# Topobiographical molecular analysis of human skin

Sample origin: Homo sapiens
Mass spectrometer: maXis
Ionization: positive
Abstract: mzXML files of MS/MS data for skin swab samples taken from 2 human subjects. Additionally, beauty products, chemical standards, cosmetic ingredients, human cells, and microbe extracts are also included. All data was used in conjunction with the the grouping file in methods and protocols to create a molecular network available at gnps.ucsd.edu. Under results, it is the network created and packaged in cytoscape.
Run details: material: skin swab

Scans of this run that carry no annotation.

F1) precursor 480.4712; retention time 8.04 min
{"Mz": [127.146, 133.086, 151.098, 177.112, 183.209, 221.137, 225.258, 226.263, 239.150, 240.152, 269.283, 313.309, 314.313, 357.337, 358.340, 419.374, 463.399, 464.402, 465.410], "RelativeIntensity": [1, 19, 3, 8, 1, 2, 1, 1, 19, 3, 3, 10, 1, 3, 1, 1, 100, 23, 4]}

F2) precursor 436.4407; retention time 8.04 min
{"Mz": [84.047, 107.073, 109.063, 113.131, 127.148, 133.086, 134.082, 141.167, 151.095, 169.197, 177.111, 178.117, 195.123, 197.127, 211.059, 225.257, 226.257, 227.229, 247.164, 252.282, 269.285, 313.308, 314.309, 331.318, 341.307, 357.206, 358.355, 375.352, 376.341, 417.219, 418.023, 419.373, 420.322, 420.377, 421.380, 422.384], "RelativeIntensity": [1, 1, 1, 3, 2, 15, 1, 2, 3, 1, 8, 2, 42, 2, 1, 2, 1, 1, 1, 2, 2, 4, 1, 2, 1, 1, 1, 2, 1, 1, 1, 100, 2, 19, 5, 2]}

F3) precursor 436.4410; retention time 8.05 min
{"Mz": [97.100, 107.070, 113.131, 125.133, 133.085, 151.097, 153.162, 177.111, 195.123, 196.127, 197.131, 223.112, 225.255, 227.237, 269.289, 313.307, 344.314, 346.295, 357.337, 358.341, 375.348, 383.349, 419.373, 420.375, 421.378, 422.375], "RelativeIntensity": [2, 4, 1, 1, 15, 2, 2, 8, 38, 3, 1, 1, 4, 1, 1, 7, 1, 1, 1, 1, 1, 1, 100, 34, 5, 1]}

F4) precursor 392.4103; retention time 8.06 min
{"Mz": [106.980, 107.070, 111.118, 113.130, 119.084, 125.137, 127.145, 133.087, 141.163, 147.116, 151.097, 152.099, 154.166, 156.177, 169.187, 175.100, 195.128, 216.875, 224.064, 225.256, 245.226, 255.212, 270.287, 281.232, 296.037, 296.236, 310.261, 313.303, 314.314, 356.135, 362.357, 373.209, 375.346, 376.349, 377.345, 377.370], "RelativeIntensity": [2, 4, 2, 2, 2, 3, 2, 28, 4, 2, 100, 12, 2, 3, 2, 3, 2, 2, 2, 7, 2, 2, 2, 2, 2, 2, 2, 4, 4, 2, 3, 2, 74, 16, 2, 4]}

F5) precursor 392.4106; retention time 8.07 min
{"Mz": [89.059, 91.056, 95.086, 107.069, 111.114, 113.133, 125.130, 127.151, 130.944, 133.086, 134.090, 145.099, 151.096, 152.099, 155.183, 157.102, 167.034, 179.138, 194.024, 195.125, 205.193, 225.258, 271.249, 300.308, 309.257, 313.308, 325.823, 349.198, 353.296, 371.211, 375.346, 376.350, 377.354, 378.340], "RelativeIntensity": [5, 5, 4, 5, 8, 4, 4, 3, 6, 18, 5, 5, 100, 9, 3, 3, 4, 5, 4, 5, 5, 12, 5, 4, 4, 3, 4, 6, 5, 4, 82, 23, 5, 5]}

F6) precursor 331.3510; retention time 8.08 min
{"Mz": [105.033, 106.037, 148.991, 149.060, 150.036, 150.064, 153.128, 261.177, 262.879, 277.186, 279.186, 293.177, 295.282, 315.124], "RelativeIntensity": [21, 6, 6, 100, 6, 16, 6, 5, 7, 5, 5, 6, 5, 5]}

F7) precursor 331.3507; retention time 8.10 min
{"Mz": [105.032, 107.072, 149.059, 150.066, 169.192, 206.091, 209.110, 227.062], "RelativeIntensity": [13, 7, 100, 13, 5, 6, 7, 6]}

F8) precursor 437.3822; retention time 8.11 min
{"Mz": [105.074, 119.086, 133.103, 141.056, 141.113, 143.087, 145.096, 159.115, 160.124, 161.090, 165.087, 171.111, 173.135, 177.159, 182.105, 182.156, 185.138, 187.113, 193.183, 210.164, 221.135, 229.122, 231.219, 239.180, 250.168, 253.196, 259.243, 283.203, 285.228, 293.228, 321.310, 353.222, 366.293, 374.251, 375.221, 423.325], "RelativeIntensity": [45, 43, 37, 41, 43, 49, 49, 37, 100, 39, 37, 55, 49, 41, 37, 39, 51, 41, 37, 41, 37, 37, 41, 53, 47, 43, 39, 82, 39, 37, 43, 39, 45, 37, 37, 51]}

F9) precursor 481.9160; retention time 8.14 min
{"Mz": [101.057, 115.115, 117.092, 141.113, 149.020, 173.152, 183.139, 185.136, 205.101, 209.130, 209.162, 231.194, 233.215, 239.238, 269.720, 270.232, 272.200, 290.240, 301.854, 311.232, 327.759, 348.281, 422.842, 431.831, 435.371, 436.372, 445.297, 449.359, 461.402, 462.101, 465.373, 479.258, 479.345, 480.066, 480.225, 480.345], "RelativeIntensity": [31, 36, 36, 55, 32, 100, 37, 41, 28, 32, 32, 36, 35, 29, 53, 37, 33, 32, 28, 29, 36, 28, 33, 28, 31, 28, 29, 29, 29, 29, 47, 31, 52, 28, 35, 43]}

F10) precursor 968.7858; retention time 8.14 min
{"Mz": [125.101, 183.136, 259.102, 324.962, 337.683, 374.259, 407.337, 414.227, 424.360, 561.337, 576.246, 607.173, 623.407, 669.374, 680.451, 706.069, 712.471, 743.521, 867.611, 891.653, 931.664, 952.358, 963.570, 964.746, 965.654, 965.727, 966.687, 966.775], "RelativeIntensity": [34, 33, 34, 33, 38, 34, 28, 38, 33, 40, 45, 34, 34, 33, 36, 41, 34, 34, 41, 40, 36, 43, 36, 100, 34, 59, 31, 33]}

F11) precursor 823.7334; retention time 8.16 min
{"Mz": [113.094, 117.090, 175.144, 202.943, 221.118, 227.163, 261.816, 293.218, 337.096, 357.917, 365.143, 423.324, 423.398, 424.323, 424.381, 425.328, 441.327, 442.260, 442.353, 455.305, 456.268, 479.378, 481.362, 482.382, 483.375, 506.343, 517.290, 685.463, 738.443, 820.561, 821.172, 821.555], "RelativeIntensity": [8, 8, 8, 8, 9, 9, 9, 10, 9, 8, 8, 100, 9, 38, 9, 18, 23, 10, 13, 8, 9, 9, 7, 10, 8, 9, 9, 8, 9, 14, 7, 10]}

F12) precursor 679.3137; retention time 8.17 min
{"Mz": [198.103, 204.151, 207.137, 227.179, 266.911, 283.267, 284.259, 289.201, 291.223, 309.280, 335.174, 335.207, 337.105, 338.110, 339.154, 359.219, 365.135, 366.138, 367.136, 384.334, 547.340, 609.483, 660.529, 672.982, 676.456, 676.528, 676.609, 677.334, 677.435, 677.558, 677.630], "RelativeIntensity": [4, 4, 4, 4, 3, 5, 4, 4, 4, 3, 4, 4, 52, 6, 4, 3, 100, 36, 3, 4, 4, 4, 5, 4, 4, 3, 4, 4, 3, 3, 4]}

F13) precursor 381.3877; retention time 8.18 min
{"Mz": [105.073, 107.087, 109.102, 117.067, 119.087, 125.131, 129.070, 130.079, 131.086, 133.101, 135.119, 137.133, 145.101, 147.114, 157.101, 159.115, 161.141, 163.143, 173.131, 191.178, 193.194, 199.147, 200.165, 213.158, 236.048, 241.198, 250.098, 255.211, 261.259, 266.081, 269.197, 270.227, 273.253, 276.277, 362.766, 365.312], "RelativeIntensity": [17, 38, 28, 37, 20, 18, 25, 23, 29, 52, 36, 18, 100, 28, 26, 34, 25, 20, 41, 18, 19, 24, 26, 24, 18, 27, 20, 36, 51, 19, 20, 18, 25, 34, 20, 19]}

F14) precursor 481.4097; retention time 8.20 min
{"Mz": [105.069, 112.080, 123.075, 141.112, 152.035, 177.130, 185.114, 209.113, 224.952, 237.804, 239.140, 243.942, 292.300, 337.318, 377.323, 396.066, 428.351, 439.351, 447.389, 461.354, 461.405, 463.389, 464.394, 479.235, 479.365], "RelativeIntensity": [50, 50, 62, 100, 59, 82, 62, 59, 68, 56, 59, 65, 65, 62, 62, 68, 56, 62, 71, 56, 94, 47, 41, 47, 68]}

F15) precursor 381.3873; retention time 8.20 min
{"Mz": [95.084, 97.070, 117.069, 129.071, 133.098, 145.100, 146.105, 147.080, 147.116, 158.106, 159.118, 160.125, 161.132, 165.166, 173.131, 174.135, 175.145, 177.168, 181.060, 186.135, 191.190, 201.162, 207.214, 213.163, 215.176, 217.205, 241.193, 242.197, 255.210, 261.260, 269.236, 285.262, 297.255, 315.303, 365.340, 367.276], "RelativeIntensity": [53, 24, 43, 28, 74, 100, 23, 26, 75, 29, 67, 24, 39, 24, 63, 24, 45, 27, 23, 23, 24, 68, 39, 47, 60, 24, 35, 41, 32, 37, 24, 45, 44, 32, 27, 28]}

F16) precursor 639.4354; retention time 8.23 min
{"Mz": [95.080, 135.004, 184.141, 209.122, 235.199, 237.155, 241.183, 266.252, 267.181, 270.291, 311.212, 331.185, 356.263, 373.229, 494.820, 500.347, 539.433, 548.462, 559.416, 560.421, 561.419, 581.383, 594.536, 603.464, 604.545, 606.944, 628.949, 629.456, 630.419, 631.413, 631.946, 633.853, 633.944, 636.745, 636.931, 637.465], "RelativeIntensity": [4, 4, 4, 4, 4, 4, 4, 4, 6, 5, 6, 5, 4, 4, 5, 4, 6, 6, 100, 43, 6, 5, 4, 6, 5, 5, 6, 7, 4, 4, 4, 5, 4, 4, 5, 12]}

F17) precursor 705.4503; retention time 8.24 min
{"Mz": [121.067, 137.133, 141.115, 142.938, 163.076, 166.977, 183.096, 193.051, 209.116, 229.068, 239.086, 243.123, 265.099, 270.272, 309.124, 312.250, 312.324, 336.179, 342.019, 351.252, 365.134, 366.146, 380.225, 413.292, 518.209, 519.142, 557.396, 560.499, 584.970, 585.435, 585.499, 586.436, 603.418, 604.437, 605.449, 701.516], "RelativeIntensity": [14, 13, 13, 14, 17, 12, 12, 12, 12, 12, 42, 21, 13, 13, 12, 13, 14, 14, 14, 14, 89, 21, 12, 12, 12, 12, 13, 13, 12, 100, 12, 24, 15, 23, 29, 13]}

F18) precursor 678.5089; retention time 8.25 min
{"Mz": [103.082, 131.085, 211.133, 212.253, 215.910, 232.181, 246.124, 263.160, 327.239, 336.230, 336.282, 337.103, 338.108, 350.246, 364.241, 365.135, 366.136, 367.260, 399.230, 406.361, 411.241, 419.247, 421.310, 423.198, 539.414, 581.458, 598.490, 599.493, 600.495, 603.449, 611.306, 645.389, 653.455, 675.488, 675.527, 676.615], "RelativeIntensity": [8, 6, 5, 8, 6, 5, 5, 6, 6, 5, 7, 68, 15, 6, 6, 94, 29, 6, 5, 6, 7, 5, 6, 6, 6, 19, 100, 24, 8, 19, 6, 6, 6, 5, 6, 5]}

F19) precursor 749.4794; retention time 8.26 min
{"Mz": [109.061, 109.101, 146.112, 155.127, 173.155, 177.150, 233.030, 269.719, 270.735, 281.126, 283.110, 287.140, 289.234, 289.282, 298.737, 327.753, 337.102, 347.275, 366.136, 387.287, 414.822, 421.349, 487.330, 495.298, 521.169, 532.399, 585.432, 587.184, 629.463, 630.461, 647.467, 648.472, 649.479, 743.068, 747.475, 747.646], "RelativeIntensity": [9, 9, 12, 9, 38, 9, 9, 25, 12, 9, 11, 12, 14, 11, 23, 10, 17, 14, 9, 9, 9, 10, 10, 9, 11, 9, 14, 10, 100, 36, 10, 14, 17, 15, 15, 11]}

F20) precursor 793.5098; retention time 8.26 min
{"Mz": [107.962, 110.978, 115.074, 116.083, 126.095, 128.122, 133.102, 142.100, 145.102, 173.135, 191.149, 213.053, 215.171, 269.251, 283.104, 296.229, 337.105, 338.107, 402.024, 461.315, 479.287, 534.291, 564.422, 670.547, 673.484, 674.491, 691.501, 692.494, 693.507, 700.411, 749.371, 772.914, 789.504, 790.546, 791.573, 791.683], "RelativeIntensity": [36, 41, 34, 32, 34, 34, 32, 41, 37, 54, 36, 41, 36, 53, 37, 36, 51, 36, 36, 34, 49, 37, 34, 47, 78, 80, 42, 100, 71, 34, 36, 36, 34, 37, 44, 34]}

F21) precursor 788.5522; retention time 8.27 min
{"Mz": [110.100, 133.084, 184.141, 197.074, 240.125, 240.227, 249.215, 251.203, 272.167, 287.142, 314.884, 322.019, 326.300, 337.104, 345.219, 356.090, 408.367, 425.372, 510.934, 557.809, 566.365, 606.380, 663.456, 669.507, 673.473, 673.517, 690.772, 691.493, 692.506, 693.509, 694.517, 696.507, 773.594, 785.539, 786.521, 786.628], "RelativeIntensity": [9, 9, 7, 9, 8, 7, 11, 11, 7, 9, 10, 9, 8, 13, 7, 9, 7, 8, 8, 9, 7, 7, 9, 8, 12, 13, 11, 100, 46, 14, 11, 7, 10, 9, 8, 12]}

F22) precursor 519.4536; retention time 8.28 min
{"Mz": [115.110, 125.094, 173.154, 175.161, 199.143, 214.151, 231.200, 233.173, 243.175, 250.199, 270.221, 298.745, 327.760, 366.126, 412.775, 447.801, 463.457, 468.307, 472.857, 478.356, 485.326, 510.484, 510.892, 511.395, 511.891, 512.403, 513.372, 513.863, 514.381, 516.406, 517.386, 517.432, 517.811], "RelativeIntensity": [14, 7, 26, 7, 8, 7, 14, 15, 8, 7, 12, 10, 7, 7, 8, 7, 7, 7, 7, 7, 8, 9, 100, 58, 22, 17, 12, 27, 9, 12, 11, 9, 8]}

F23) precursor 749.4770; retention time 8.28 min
{"Mz": [115.112, 126.064, 149.095, 173.152, 184.887, 204.149, 214.152, 223.130, 239.084, 243.174, 247.095, 250.183, 265.105, 269.718, 290.231, 291.219, 292.225, 298.746, 347.194, 382.318, 406.301, 498.338, 500.374, 505.398, 540.424, 629.461, 630.464, 645.657, 647.467, 648.462, 661.378, 743.067, 746.071, 746.560, 747.482, 747.569], "RelativeIntensity": [17, 18, 18, 30, 18, 28, 19, 19, 31, 19, 19, 19, 29, 16, 29, 39, 16, 19, 18, 19, 17, 18, 18, 19, 18, 100, 29, 18, 23, 24, 21, 26, 18, 17, 17, 26]}

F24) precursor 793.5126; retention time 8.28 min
{"Mz": [95.084, 123.086, 155.105, 163.110, 175.137, 177.116, 184.125, 195.059, 213.135, 223.106, 227.182, 230.017, 255.218, 295.264, 309.166, 327.131, 331.243, 337.106, 337.179, 353.925, 365.133, 371.230, 411.943, 481.363, 501.370, 540.320, 630.481, 673.485, 674.492, 675.494, 692.503, 693.498, 756.497, 790.051, 790.579, 791.557], "RelativeIntensity": [11, 12, 14, 11, 13, 15, 10, 12, 10, 12, 13, 10, 10, 10, 11, 11, 10, 23, 10, 10, 18, 11, 11, 17, 12, 11, 12, 100, 27, 16, 18, 33, 12, 11, 15, 28]}

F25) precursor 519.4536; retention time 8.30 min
{"Mz": [115.111, 117.089, 173.154, 174.139, 185.135, 214.159, 231.194, 232.198, 233.174, 269.716, 298.743, 299.243, 299.746, 301.220, 302.217, 330.744, 347.280, 365.137, 388.282, 405.329, 462.166, 510.892, 510.956, 511.388, 511.899, 512.395, 513.364, 513.871, 514.371, 514.868, 517.396], "RelativeIntensity": [12, 6, 52, 5, 8, 8, 8, 6, 9, 9, 11, 7, 8, 7, 5, 7, 5, 5, 5, 6, 5, 100, 7, 40, 9, 12, 28, 21, 5, 11, 7]}

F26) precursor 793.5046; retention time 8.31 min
{"Mz": [127.068, 141.096, 142.940, 189.093, 192.946, 204.055, 303.199, 337.101, 338.103, 353.854, 365.137, 365.297, 476.334, 477.361, 479.346, 481.361, 521.341, 551.511, 586.294, 608.335, 622.973, 628.421, 629.462, 673.487, 674.488, 675.486, 676.495, 678.417, 691.505, 692.494, 693.512, 694.512, 757.580, 777.537, 790.647, 791.569], "RelativeIntensity": [23, 22, 26, 23, 21, 22, 21, 54, 27, 27, 72, 24, 17, 40, 21, 34, 28, 21, 22, 23, 24, 17, 18, 100, 33, 23, 21, 24, 22, 34, 63, 20, 26, 23, 22, 37]}

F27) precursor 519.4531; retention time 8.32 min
{"Mz": [115.112, 117.091, 173.153, 174.157, 175.134, 193.152, 214.153, 231.193, 233.172, 234.176, 243.175, 269.721, 289.236, 301.221, 313.281, 328.262, 330.245, 356.780, 387.287, 405.319, 447.287, 481.365, 510.893, 511.394, 511.895, 513.368, 513.706, 513.870, 514.373, 517.364], "RelativeIntensity": [22, 21, 56, 21, 14, 10, 16, 12, 18, 13, 28, 24, 12, 18, 10, 11, 13, 20, 12, 13, 10, 10, 100, 78, 39, 82, 10, 37, 11, 10]}

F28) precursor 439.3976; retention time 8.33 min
{"Mz": [95.090, 121.101, 123.941, 132.084, 135.117, 137.090, 137.131, 141.094, 145.104, 149.134, 159.115, 163.075, 163.148, 173.133, 201.131, 209.145, 215.174, 219.215, 221.151, 233.188, 239.147, 267.259, 269.220, 279.209, 284.211, 291.186, 301.203, 311.713, 312.225, 315.231, 392.367, 421.352, 423.358, 424.327, 436.421, 437.358], "RelativeIntensity": [38, 46, 46, 40, 44, 35, 35, 43, 36, 36, 43, 95, 38, 67, 41, 35, 35, 40, 35, 100, 86, 35, 43, 35, 35, 35, 35, 38, 40, 40, 38, 48, 68, 40, 41, 62]}

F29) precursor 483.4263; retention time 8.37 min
{"Mz": [95.024, 125.063, 141.114, 155.182, 159.122, 195.139, 199.128, 203.178, 211.205, 227.247, 239.143, 265.273, 266.028, 280.229, 301.277, 315.169, 378.339, 405.988, 421.265, 424.819, 435.371, 461.289, 465.372, 467.373, 480.348, 481.358], "RelativeIntensity": [29, 43, 55, 40, 31, 34, 32, 35, 32, 34, 34, 34, 38, 37, 29, 31, 29, 32, 29, 32, 35, 32, 29, 31, 26, 100]}

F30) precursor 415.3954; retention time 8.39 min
{"Mz": [95.086, 97.097, 107.068, 121.100, 140.995, 158.957, 185.133, 195.136, 214.979, 223.207, 233.182, 239.174, 252.958, 257.229, 278.299, 281.245, 284.832, 295.240, 330.318, 379.338, 383.360, 395.368, 397.339, 399.356, 412.264, 413.293, 413.378], "RelativeIntensity": [61, 55, 50, 50, 61, 53, 100, 66, 55, 55, 53, 58, 55, 58, 55, 47, 66, 53, 53, 76, 53, 53, 42, 37, 55, 76, 45]}

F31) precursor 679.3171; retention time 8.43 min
{"Mz": [133.105, 135.115, 147.113, 151.073, 161.123, 191.141, 229.140, 243.939, 254.209, 283.265, 284.282, 290.219, 314.044, 335.181, 336.913, 337.104, 338.106, 339.097, 345.899, 347.253, 365.135, 366.140, 367.151, 367.203, 395.192, 418.246, 556.434, 676.430, 676.472, 676.517, 676.604, 677.414, 677.469], "RelativeIntensity": [4, 4, 4, 4, 5, 4, 4, 4, 4, 4, 5, 6, 5, 7, 4, 55, 16, 3, 5, 4, 100, 32, 3, 4, 4, 4, 4, 4, 9, 4, 11, 6, 4]}

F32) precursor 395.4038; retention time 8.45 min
{"Mz": [105.069, 107.085, 109.104, 111.117, 117.069, 123.116, 125.129, 129.072, 131.086, 133.100, 134.101, 135.117, 142.078, 145.101, 147.117, 157.101, 159.115, 160.120, 162.131, 165.159, 173.133, 187.146, 189.167, 195.122, 199.148, 201.161, 213.164, 227.177, 241.195, 248.244, 255.211, 275.270, 287.278, 289.289, 315.306, 393.298], "RelativeIntensity": [45, 17, 18, 24, 32, 29, 25, 17, 41, 54, 20, 20, 18, 95, 39, 22, 100, 23, 23, 17, 43, 20, 18, 30, 23, 20, 34, 26, 32, 19, 47, 41, 17, 26, 22, 28]}

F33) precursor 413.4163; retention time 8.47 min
{"Mz": [91.056, 105.069, 119.085, 129.071, 130.076, 131.086, 133.103, 135.114, 145.100, 147.118, 159.115, 161.133, 163.112, 170.997, 173.142, 175.147, 177.126, 179.139, 193.156, 215.174, 221.229, 231.176, 242.204, 247.243, 261.253, 273.207, 275.268, 283.245, 301.147, 302.142, 317.294, 353.319, 395.365, 396.373, 411.291, 411.362], "RelativeIntensity": [9, 11, 10, 8, 7, 9, 11, 9, 12, 11, 19, 8, 11, 6, 6, 8, 8, 7, 6, 6, 11, 10, 11, 8, 7, 8, 7, 8, 11, 7, 6, 8, 100, 23, 7, 36]}

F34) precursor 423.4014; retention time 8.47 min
{"Mz": [105.069, 108.087, 119.085, 121.100, 123.114, 133.100, 135.118, 137.094, 137.137, 145.098, 147.116, 157.095, 159.114, 171.115, 175.144, 177.151, 178.166, 191.180, 193.161, 201.162, 205.196, 217.160, 217.196, 218.204, 219.175, 245.226, 257.223, 269.225, 271.235, 273.223, 313.251, 327.267, 328.271, 337.113, 339.269, 421.354], "RelativeIntensity": [16, 17, 27, 29, 16, 32, 27, 15, 18, 18, 58, 15, 21, 15, 19, 16, 21, 18, 22, 17, 22, 18, 15, 19, 81, 28, 14, 15, 18, 18, 14, 100, 24, 16, 49, 15]}

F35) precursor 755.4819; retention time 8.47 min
{"Mz": [117.090, 135.048, 145.121, 163.081, 173.153, 181.086, 185.144, 203.107, 214.149, 229.128, 233.173, 241.198, 243.176, 245.167, 269.719, 272.184, 275.134, 291.175, 309.196, 313.238, 356.781, 363.213, 364.017, 365.136, 366.136, 367.141, 368.138, 369.265, 374.163, 441.366, 543.101, 662.432, 745.029, 745.555, 751.629, 753.465], "RelativeIntensity": [5, 4, 6, 5, 7, 5, 5, 4, 9, 4, 5, 6, 5, 6, 5, 5, 5, 6, 5, 4, 4, 4, 5, 100, 34, 4, 7, 5, 4, 4, 5, 5, 7, 4, 4, 4]}

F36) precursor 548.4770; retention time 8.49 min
{"Mz": [115.113, 117.089, 121.087, 173.153, 174.151, 214.157, 231.192, 232.200, 243.177, 251.190, 270.214, 277.219, 295.226, 298.739, 299.244, 327.760, 337.103, 356.776, 405.314, 414.814, 427.297, 532.450, 537.002, 539.911, 540.412, 540.916, 541.417, 542.389, 542.893], "RelativeIntensity": [9, 11, 9, 42, 9, 15, 25, 13, 15, 8, 18, 11, 15, 16, 9, 14, 20, 14, 9, 9, 9, 9, 9, 84, 100, 26, 14, 33, 11]}

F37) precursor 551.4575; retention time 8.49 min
{"Mz": [115.111, 173.154, 174.158, 175.132, 185.130, 209.035, 231.197, 233.175, 239.235, 251.172, 266.158, 269.718, 289.238, 295.226, 299.241, 301.218, 301.722, 319.224, 385.809, 501.349, 539.915, 540.417, 540.916, 541.264, 542.387, 542.823, 542.893, 543.388, 548.426, 548.926, 549.427], "RelativeIntensity": [32, 44, 13, 18, 12, 11, 21, 23, 17, 14, 12, 20, 18, 21, 12, 32, 15, 11, 11, 14, 47, 90, 41, 12, 64, 12, 37, 19, 94, 100, 36]}

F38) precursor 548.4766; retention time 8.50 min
{"Mz": [115.112, 117.092, 135.115, 145.123, 173.153, 175.132, 214.153, 231.196, 233.172, 269.720, 270.225, 272.196, 289.236, 291.218, 295.226, 298.739, 299.242, 301.220, 329.274, 330.241, 347.277, 349.261, 443.851, 539.912, 540.415, 540.916, 541.412, 542.388, 542.891, 543.394, 546.416], "RelativeIntensity": [17, 8, 7, 5, 22, 7, 6, 14, 6, 7, 5, 9, 6, 6, 12, 7, 6, 5, 5, 7, 5, 6, 7, 100, 55, 30, 9, 31, 16, 7, 7]}

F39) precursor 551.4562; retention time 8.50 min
{"Mz": [115.112, 173.154, 174.161, 214.160, 231.191, 241.195, 269.723, 270.221, 277.221, 289.236, 295.223, 301.219, 328.259, 388.282, 415.324, 539.907, 540.411, 540.916, 540.922, 541.420, 542.391, 542.889, 543.398, 543.885, 543.933, 548.429, 548.926, 549.426], "RelativeIntensity": [25, 43, 14, 15, 15, 15, 13, 13, 18, 31, 23, 12, 15, 12, 19, 55, 96, 22, 22, 13, 41, 32, 17, 12, 11, 90, 100, 42]}

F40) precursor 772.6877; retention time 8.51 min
{"Mz": [117.096, 130.058, 133.082, 160.077, 173.057, 177.093, 183.101, 224.010, 227.131, 229.143, 239.085, 265.163, 283.263, 289.133, 293.208, 317.121, 325.220, 329.234, 337.103, 397.325, 405.328, 415.207, 431.364, 457.320, 502.301, 510.336, 515.294, 533.382, 546.387, 595.389, 601.494, 735.621, 755.595, 756.606, 757.602, 770.603], "RelativeIntensity": [54, 40, 54, 56, 40, 48, 52, 40, 42, 40, 46, 54, 40, 52, 40, 48, 40, 54, 69, 44, 44, 44, 56, 44, 42, 42, 44, 46, 44, 48, 44, 42, 100, 67, 44, 98]}
